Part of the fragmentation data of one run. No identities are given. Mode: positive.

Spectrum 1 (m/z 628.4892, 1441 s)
- mz[283.292]=17
- mz[284.304]=19
- mz[285.296]=12
- mz[610.775]=10
- mz[611.606]=100

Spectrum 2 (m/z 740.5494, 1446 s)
- mz[309.301]=81
- mz[485.518]=3
- mz[599.720]=10
- mz[654.257]=3
- mz[681.660]=9
- mz[722.756]=11
- mz[723.675]=100

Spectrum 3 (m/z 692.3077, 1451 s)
- mz[163.015]=8
- mz[392.990]=13
- mz[393.993]=6
- mz[423.000]=100
- mz[424.004]=56
- mz[441.011]=17
- mz[442.014]=8

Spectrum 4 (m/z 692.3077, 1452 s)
- mz[423.022]=100
- mz[424.047]=52
- mz[674.750]=4
- mz[676.262]=82

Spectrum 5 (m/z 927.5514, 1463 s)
- mz[451.386]=6
- mz[453.385]=7
- mz[512.364]=6
- mz[565.513]=9
- mz[567.443]=18
- mz[699.543]=16
- mz[734.570]=9
- mz[736.643]=14
- mz[782.713]=43
- mz[836.667]=5
- mz[850.780]=7
- mz[851.696]=14
- mz[864.693]=100
- mz[866.692]=62

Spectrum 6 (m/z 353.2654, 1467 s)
- mz[95.129]=14
- mz[123.097]=12
- mz[151.110]=25
- mz[179.175]=13
- mz[191.203]=14
- mz[193.193]=47
- mz[275.296]=11
- mz[293.292]=14
- mz[307.352]=12
- mz[308.316]=13
- mz[317.388]=16
- mz[318.384]=13
- mz[335.307]=100
- mz[336.386]=30

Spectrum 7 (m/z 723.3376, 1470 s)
- mz[401.328]=14
- mz[423.336]=29
- mz[517.228]=36
- mz[576.136]=14
- mz[599.652]=68
- mz[625.659]=60
- mz[649.464]=16
- mz[663.541]=18
- mz[664.675]=18
- mz[675.071]=100
- mz[679.298]=14
- mz[687.303]=16
- mz[705.446]=50
- mz[706.536]=25

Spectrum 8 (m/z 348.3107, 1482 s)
- mz[142.054]=10
- mz[151.040]=28
- mz[152.136]=24
- mz[166.175]=20
- mz[172.036]=20
- mz[212.148]=17
- mz[230.164]=22
- mz[253.097]=15
- mz[273.126]=14
- mz[312.341]=23
- mz[330.354]=89
- mz[331.338]=100
- mz[333.182]=29
- mz[340.067]=35

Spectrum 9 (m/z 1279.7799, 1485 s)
- mz[298.248]=10
- mz[499.465]=19
- mz[581.484]=41
- mz[650.655]=4
- mz[782.564]=35
- mz[864.702]=100
- mz[982.791]=17
- mz[1025.734]=4
- mz[1065.803]=79
- mz[1091.896]=3
- mz[1104.831]=5
- mz[1147.869]=58

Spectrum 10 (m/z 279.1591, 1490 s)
- mz[137.143]=5
- mz[148.971]=25
- mz[205.078]=100
- mz[243.206]=3
- mz[261.248]=38

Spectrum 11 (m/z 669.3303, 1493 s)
- mz[181.026]=18
- mz[227.047]=3
- mz[245.093]=7
- mz[283.109]=12
- mz[313.120]=31
- mz[339.172]=3
- mz[369.182]=100
- mz[383.198]=3
- mz[501.144]=4
- mz[557.206]=52
- mz[613.268]=95
- mz[669.331]=42

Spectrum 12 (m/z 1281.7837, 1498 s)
- mz[298.271]=9
- mz[299.315]=10
- mz[499.459]=13
- mz[581.487]=22
- mz[582.603]=13
- mz[783.684]=21
- mz[784.768]=11
- mz[864.742]=16
- mz[865.768]=55
- mz[866.790]=100
- mz[1065.981]=15
- mz[1066.989]=41
- mz[1067.844]=95
- mz[1150.036]=31

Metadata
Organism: Papio anubis
MS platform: LTQ Orbitrap Velos (Thermo Scientific)
Material: fetal cardiac tissue
Dataset: MetaboLights MTBLS426 - GNPS Sexual dimorphism in the fetal cardiac response to maternal nutrient restriction.
